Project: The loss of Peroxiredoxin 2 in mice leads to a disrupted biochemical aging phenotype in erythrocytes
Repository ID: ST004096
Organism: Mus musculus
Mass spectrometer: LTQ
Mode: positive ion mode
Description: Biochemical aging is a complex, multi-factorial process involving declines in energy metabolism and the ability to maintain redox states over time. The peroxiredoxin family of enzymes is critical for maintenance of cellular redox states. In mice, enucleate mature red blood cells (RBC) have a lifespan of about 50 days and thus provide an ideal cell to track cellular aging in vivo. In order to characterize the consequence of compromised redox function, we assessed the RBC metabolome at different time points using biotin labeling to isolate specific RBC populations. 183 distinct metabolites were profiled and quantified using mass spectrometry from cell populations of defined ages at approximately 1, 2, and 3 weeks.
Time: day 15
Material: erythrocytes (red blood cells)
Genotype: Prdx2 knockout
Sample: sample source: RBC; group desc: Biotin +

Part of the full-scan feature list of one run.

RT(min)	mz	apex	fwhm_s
6.25	435.5	3.7e5	4
6.25	434.6	2.1e5	4
6.25	194.2	1.3e5	8
6.25	204.1	1.3e5	10
6.25	433.4	1.1e5	4
6.25	441.3	9.3e4	4
6.25	859.1	9.0e4	2
6.25	477.9	8.3e4	3
6.25	234.0	8.2e4	20
6.26	435.8	3.4e5	3
6.26	198.8	3.3e5	19
6.26	853.6	3.0e5	3
6.26	852.8	2.7e5	2
6.26	186.9	1.0e5	14
6.26	101.2	9.6e4	17
6.26	155.1	8.4e4	13
6.26	828.6	7.9e4	2
6.26	164.9	4.7e5	5
6.26	196.8	2.4e5	17
6.26	391.0	1.6e5	6
6.26	208.1	1.1e5	5
6.26	434.2	8.2e4	5
6.27	811.4	2.5e5	2
6.27	417.3	1.7e5	2
6.27	826.3	1.3e5	3
6.27	824.4	1.3e5	2
6.27	805.6	8.5e4	3
6.28	180.1	2.8e5	10
6.28	829.7	2.1e5	3
6.28	829.0	1.3e5	3
6.29	167.0	2.1e5	42
6.29	200.9	1.5e5	5
6.30	279.0	1.0e5	19
6.30	203.0	7.9e4	15
6.30	411.4	1.5e5	5
6.31	184.1	7.8e4	19
6.33	224.0	8.2e4	25
6.34	172.1	9.6e4	6
6.36	150.1	8.7e4	34
6.36	164.0	2.1e5	23
6.37	151.2	2.6e5	26
6.37	124.1	9.6e4	34
6.37	202.0	8.0e4	15
6.38	336.8	1.8e5	4
6.38	324.3	1.1e5	17
6.39	394.5	1.4e5	4
6.40	195.8	1.1e6	15
6.41	185.1	8.6e4	30
6.44	152.1	3.2e5	18
6.44	135.1	2.1e5	23
6.44	198.0	1.6e5	23
6.44	182.0	1.0e5	47
6.44	100.2	8.6e4	14
6.45	166.1	1.3e5	24
6.46	208.0	1.6e5	11
6.48	394.5	1.2e5	4
6.51	369.3	7.7e4	25
6.56	209.8	2.1e5	28
6.61	195.2	1.2e5	18
7.10	370.9	3.3e5	5
